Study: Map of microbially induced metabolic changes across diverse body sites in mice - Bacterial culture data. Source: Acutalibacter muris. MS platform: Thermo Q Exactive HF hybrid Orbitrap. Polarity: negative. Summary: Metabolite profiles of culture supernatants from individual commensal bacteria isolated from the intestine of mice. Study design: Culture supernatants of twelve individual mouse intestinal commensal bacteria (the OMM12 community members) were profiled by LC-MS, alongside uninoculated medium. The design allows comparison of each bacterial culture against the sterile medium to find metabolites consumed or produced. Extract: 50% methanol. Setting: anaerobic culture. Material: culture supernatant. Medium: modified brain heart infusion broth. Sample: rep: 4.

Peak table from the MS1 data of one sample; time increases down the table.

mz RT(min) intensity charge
108.935 3.58 2.4e4 -
274.118 3.58 1.9e4 -
103.040 3.59 6.9e4 -
96.960 3.59 4.9e4 -
246.846 3.59 3.3e4 -
124.954 3.59 2.5e4 -
243.080 3.59 2.0e4 -
346.103 3.59 1.5e4 -
129.019 3.60 5.6e4 -
83.025 3.60 4.1e4 -
318.108 3.60 2.6e4 -
248.843 3.60 1.1e4 -
201.801 3.61 5.9e4 -
272.103 3.61 3.4e4 -
174.076 3.62 2.9e4 -
238.020 3.62 1.4e4 -
220.064 3.62 1.3e4 -
173.045 3.64 2.0e4 -
102.019 3.66 5.6e4 -
107.025 3.66 2.9e4 -
100.914 3.66 1.9e4 -
257.030 3.66 1.8e4 -
115.897 3.66 1.2e4 -
258.108 3.67 2.6e4 -
267.058 3.68 9.4e4 1
94.004 3.68 8.5e4 -
399.150 3.68 3.2e4 -
174.040 3.68 2.5e4 -
284.087 3.68 2.3e4 -
155.082 3.68 2.2e4 -
241.079 3.68 1.8e4 -
200.068 3.68 1.7e4 -
422.116 3.68 1.1e4 -
379.134 3.70 6.3e4 1
225.913 3.70 3.7e4 -
93.009 3.70 3.6e4 -
306.069 3.70 3.0e4 -
298.996 3.70 2.9e4 -
373.171 3.70 1.7e4 -
108.020 3.70 1.1e4 -
236.092 3.71 6.5e4 1
236.041 3.71 3.7e4 1
222.810 3.71 3.3e4 -
221.053 3.71 2.7e4 -
224.055 3.71 1.8e4 -
138.055 3.71 1.3e4 -
152.022 3.72 3.4e4 -
196.072 3.72 1.5e4 -
155.034 3.73 6.9e4 1
250.950 3.73 6.8e4 -
219.012 3.73 2.5e4 -
100.952 3.73 1.4e4 -
337.958 3.73 1.2e4 -
306.093 3.74 4.7e4 1
269.853 3.74 2.4e4 -
296.955 3.74 2.3e4 -
119.036 3.74 1.9e4 -
173.007 3.74 1.8e4 -
367.149 3.74 1.5e4 -
231.043 3.74 1.4e4 -
150.991 3.76 1.6e4 -
116.035 3.77 8.1e4 -
162.022 3.77 2.4e4 -
138.019 3.77 1.2e4 -
222.810 3.78 6.0e4 -
176.874 3.78 4.4e4 -
266.826 3.78 2.4e4 -
216.821 3.78 1.4e4 -
71.014 3.80 7.7e4 -
231.076 3.80 2.5e4 1
285.054 3.82 1.3e4 -
215.103 3.83 4.8e4 -
267.856 3.83 3.4e4 -
151.947 3.83 1.5e4 -
178.871 3.83 1.4e4 -
93.009 3.84 6.5e4 -
222.810 3.84 6.5e4 -
224.936 3.84 1.3e4 -
74.962 3.84 1.1e4 -
148.007 3.85 5.1e4 -
309.173 3.85 1.4e4 -
93.045 3.87 1.0e5 -
249.807 3.87 2.5e4 -
129.016 3.87 2.4e4 -
159.077 3.88 8.9e4 1
138.038 3.88 3.3e4 -
230.066 3.88 2.5e4 -
297.934 3.88 1.4e4 -
283.102 3.88 1.2e4 -
290.862 3.89 4.4e4 -
270.941 3.89 3.6e4 -
292.859 3.89 1.3e4 -
156.066 3.90 2.6e4 -
229.047 3.90 2.4e4 -
299.033 3.90 2.0e4 -
208.851 3.90 1.2e4 -
325.118 3.91 2.8e4 1
193.071 3.91 1.6e4 -
256.093 3.93 6.4e4 -
313.868 3.93 4.0e4 -
293.178 3.93 3.7e4 -
97.968 3.93 1.9e4 -
265.828 3.93 1.5e4 -
197.886 3.93 1.4e4 -
183.885 3.93 1.3e4 -
206.854 3.94 8.7e4 -
229.860 3.94 6.8e4 -
155.906 3.94 4.9e4 -
183.847 3.94 4.8e4 -
262.833 3.94 4.8e4 -
186.903 3.94 4.1e4 -
249.807 3.94 3.8e4 -
203.905 3.94 3.8e4 -
285.839 3.94 3.6e4 -
182.873 3.94 3.4e4 -
245.816 3.94 3.2e4 -
200.880 3.94 3.1e4 -
268.821 3.94 3.1e4 -
274.857 3.94 3.0e4 -
142.913 3.94 2.2e4 -
251.851 3.94 2.0e4 -
121.913 3.94 1.9e4 -
229.118 3.94 1.8e4 -
218.854 3.94 1.3e4 -
343.081 3.94 1.3e4 -
216.882 3.94 1.3e4 -
245.815 3.94 1.2e4 -
179.879 3.94 1.2e4 -
246.064 3.94 1.1e4 -
185.844 3.95 2.5e4 -
239.827 3.95 2.5e4 -
196.097 3.95 2.2e4 -
57.967 3.95 1.6e4 -
214.934 3.95 1.6e4 -
259.900 3.95 1.2e4 -
222.810 3.96 6.1e4 -
184.072 3.96 5.6e4 -
276.053 3.96 3.7e4 -
114.056 3.96 2.3e4 -
265.147 3.97 7.0e4 1
143.046 3.97 3.3e4 -
187.072 3.99 7.8e4 -
113.035 3.99 6.5e4 -
216.087 3.99 3.2e4 -
267.856 3.99 2.7e4 -
160.841 3.99 2.7e4 -
162.838 3.99 2.6e4 -
238.032 3.99 2.1e4 -
146.982 3.99 1.7e4 -
159.869 3.99 1.6e4 -
278.827 3.99 1.2e4 -
201.037 4.00 1.9e4 -
146.045 4.01 4.6e4 -
184.061 4.01 2.7e4 -
247.108 4.01 2.1e4 -
213.888 4.01 1.1e4 -
334.103 4.01 1.1e4 -
312.191 4.02 5.7e4 -
244.849 4.02 3.0e4 -
292.081 4.02 2.9e4 -
248.059 4.02 1.9e4 -
257.818 4.02 1.7e4 -
310.095 4.02 1.5e4 -
296.095 4.02 1.5e4 -
299.918 4.02 1.4e4 -
145.061 4.02 1.3e4 -
285.063 4.02 1.3e4 -
102.056 4.02 1.2e4 -
339.118 4.02 1.1e4 -
175.957 4.02 1.1e4 -
256.936 4.02 1.1e4 -
201.957 4.03 5.8e4 -
100.926 4.03 4.4e4 -
246.846 4.03 2.4e4 -
97.931 4.03 2.2e4 -
145.931 4.03 1.9e4 -
255.821 4.03 1.8e4 -
320.124 4.03 1.7e4 -
283.092 4.03 1.2e4 -
167.836 4.05 1.6e4 -
139.051 4.05 1.1e4 -
257.113 4.06 3.6e4 -
183.040 4.06 3.1e4 -
275.064 4.06 1.7e4 -
172.946 4.06 1.7e4 -
292.093 4.06 1.4e4 -
157.872 4.07 5.1e4 -
244.081 4.07 2.7e4 -
219.076 4.07 2.7e4 -
387.139 4.07 2.2e4 -
352.150 4.07 1.5e4 -
314.134 4.07 1.3e4 -
314.171 4.07 1.2e4 -
107.025 4.09 3.2e4 -
266.825 4.09 2.1e4 -
121.051 4.09 1.4e4 -
309.069 4.12 1.5e4 -
243.819 4.13 8.7e4 -
212.038 4.13 7.1e4 -
249.807 4.13 6.6e4 -
226.829 4.13 4.6e4 -
201.087 4.13 3.3e4 -
168.066 4.13 2.8e4 -
132.900 4.13 2.6e4 -
137.891 4.13 1.9e4 -
182.990 4.13 1.8e4 -
309.173 4.13 1.7e4 -
178.920 4.13 1.5e4 -
439.218 4.13 1.5e4 -
351.706 4.13 1.3e4 -
245.816 4.13 1.2e4 -
318.736 4.14 1.1e5 -
295.065 4.14 8.2e4 1
421.144 4.14 5.0e4 1
182.873 4.14 4.4e4 -
198.022 4.14 3.5e4 -
293.178 4.14 2.9e4 -
212.055 4.14 2.0e4 -
183.847 4.14 1.9e4 -
215.103 4.14 1.7e4 -
482.113 4.14 1.4e4 -
245.965 4.14 1.4e4 -
230.951 4.14 1.1e4 -
185.844 4.15 1.4e4 -
197.092 4.16 2.4e4 -
135.894 4.17 6.4e4 -
402.139 4.17 5.3e4 -
213.087 4.17 3.8e4 -
179.010 4.17 3.7e4 -
299.113 4.17 3.4e4 -
182.009 4.17 1.5e4 -
345.119 4.17 1.4e4 -
378.085 4.17 1.2e4 -
118.924 4.18 5.6e4 -
230.066 4.18 1.6e4 -
391.134 4.20 1.2e5 1
191.049 4.20 1.1e5 -
265.146 4.20 9.1e4 1
148.043 4.20 7.6e4 -
158.900 4.20 7.2e4 -
371.111 4.20 4.4e4 -
328.186 4.20 4.2e4 1
314.113 4.20 3.3e4 -
159.896 4.20 2.7e4 -
155.951 4.20 2.6e4 -
89.009 4.20 2.3e4 -
445.209 4.20 1.9e4 -
508.249 4.20 1.9e4 -
159.898 4.20 1.8e4 -
243.014 4.20 1.5e4 -
92.928 4.20 1.3e4 -
189.039 4.20 1.3e4 -
115.040 4.20 1.3e4 -
494.176 4.20 1.2e4 -
230.012 4.20 1.2e4 -
255.071 4.21 9.9e4 1
238.038 4.21 7.2e4 -
229.951 4.21 7.2e4 -
253.043 4.21 6.9e4 -
409.144 4.21 6.4e4 1
290.862 4.21 5.7e4 -
186.903 4.21 5.5e4 -
390.178 4.21 4.7e4 1
334.998 4.21 4.4e4 1
95.013 4.21 4.4e4 -
339.896 4.21 4.1e4 -
424.030 4.21 4.0e4 -
412.171 4.21 4.0e4 -
155.906 4.21 3.3e4 -
225.913 4.21 3.3e4 -
141.066 4.21 3.1e4 -
239.996 4.21 2.8e4 -
284.980 4.21 2.6e4 -
259.900 4.21 2.1e4 -
411.223 4.21 1.7e4 -
207.038 4.21 1.6e4 -
277.972 4.21 1.6e4 -
292.054 4.21 1.5e4 -
329.107 4.21 1.4e4 -
244.908 4.21 1.3e4 -
343.890 4.21 1.2e4 -
534.264 4.21 1.2e4 -
150.048 4.21 1.1e4 -
265.074 4.23 1.1e5 1
85.029 4.23 8.7e4 -
117.928 4.23 7.9e4 -
266.826 4.23 6.7e4 -
293.048 4.23 5.7e4 1
303.919 4.23 5.3e4 -
341.893 4.23 4.0e4 -
201.051 4.23 2.1e4 -
262.833 4.23 1.9e4 -
291.097 4.23 1.8e4 -
98.949 4.23 1.6e4 -
125.963 4.23 1.3e4 -
408.915 4.23 1.2e4 -
412.029 4.23 1.2e4 -
59.996 4.23 1.1e4 -
263.016 4.24 8.4e4 -
376.163 4.24 8.3e4 1
313.868 4.24 7.2e4 -
319.982 4.24 6.7e4 1
274.857 4.24 5.9e4 -
229.860 4.24 5.2e4 -
351.092 4.24 4.5e4 1
151.060 4.24 4.4e4 -
349.932 4.24 4.3e4 -
206.854 4.24 3.7e4 -
326.926 4.24 3.4e4 -
114.934 4.24 3.3e4 -
208.060 4.24 3.3e4 -
238.020 4.24 3.2e4 -
197.066 4.24 2.8e4 -
251.851 4.24 2.7e4 -
121.913 4.24 2.4e4 -
287.087 4.24 2.3e4 -
324.839 4.24 2.1e4 -
424.147 4.24 1.9e4 -
285.839 4.24 1.8e4 -
388.123 4.24 1.8e4 -
393.186 4.24 1.6e4 -
385.908 4.24 1.5e4 -
468.098 4.24 1.5e4 -
216.882 4.24 1.4e4 -
159.915 4.24 1.4e4 -
236.894 4.24 1.4e4 -
292.859 4.24 1.4e4 -
392.981 4.24 1.4e4 -
399.169 4.24 1.3e4 -
97.968 4.24 1.3e4 -
290.949 4.24 1.3e4 -
245.816 4.24 1.2e4 -
248.858 4.24 1.2e4 -
179.877 4.24 1.2e4 -
268.821 4.24 1.1e4 -
328.923 4.24 1.1e4 -
123.911 4.24 1.1e4 -
388.186 4.25 6.9e4 1
203.905 4.25 5.0e4 -
179.883 4.25 3.5e4 -
301.103 4.25 2.9e4 -
179.879 4.25 2.8e4 -
213.123 4.25 2.7e4 -
305.086 4.25 2.2e4 -
341.063 4.25 1.7e4 -
332.004 4.25 1.6e4 -
301.833 4.25 1.5e4 -
279.980 4.25 1.4e4 -
215.090 4.25 1.4e4 -
279.983 4.25 1.2e4 -
201.926 4.25 1.2e4 -
440.111 4.25 1.1e4 -
343.081 4.26 1.9e4 -
97.029 4.26 1.4e4 -
128.959 4.27 9.6e4 -
125.024 4.27 4.8e4 -
88.040 4.27 4.8e4 -
102.956 4.27 4.8e4 -
305.916 4.27 4.0e4 -
102.027 4.27 2.2e4 -
520.249 4.27 2.2e4 -
313.175 4.27 1.8e4 -
180.972 4.27 1.7e4 -
207.050 4.27 1.7e4 -
362.902 4.27 1.5e4 -
169.833 4.27 1.4e4 -
219.033 4.27 1.3e4 -
247.042 4.27 1.3e4 -
199.033 4.27 1.1e4 -
273.977 4.28 4.9e4 -
311.108 4.28 4.0e4 -
131.046 4.28 3.9e4 -
308.097 4.28 3.8e4 -
425.202 4.28 2.1e4 -
148.062 4.28 1.7e4 -
260.113 4.28 1.5e4 -
126.952 4.28 1.4e4 -
282.082 4.28 1.2e4 -
255.134 4.28 1.1e4 -
157.870 4.29 4.2e4 -
85.999 4.29 3.7e4 -
91.028 4.29 1.9e4 -
183.029 4.29 1.7e4 -
73.029 4.29 1.3e4 -
121.971 4.30 4.3e4 -
168.989 4.30 3.1e4 -
212.978 4.30 3.0e4 -
139.039 4.30 1.8e4 -
141.959 4.30 1.2e4 -
95.050 4.30 1.1e4 -
341.189 4.31 5.7e4 -
139.003 4.31 3.9e4 -
214.071 4.31 3.5e4 -
202.071 4.31 3.4e4 -
350.108 4.31 1.3e4 -
104.953 4.31 1.3e4 -
267.943 4.31 1.2e4 -
356.119 4.32 9.5e4 1
198.087 4.32 4.5e4 -
309.118 4.32 4.0e4 -
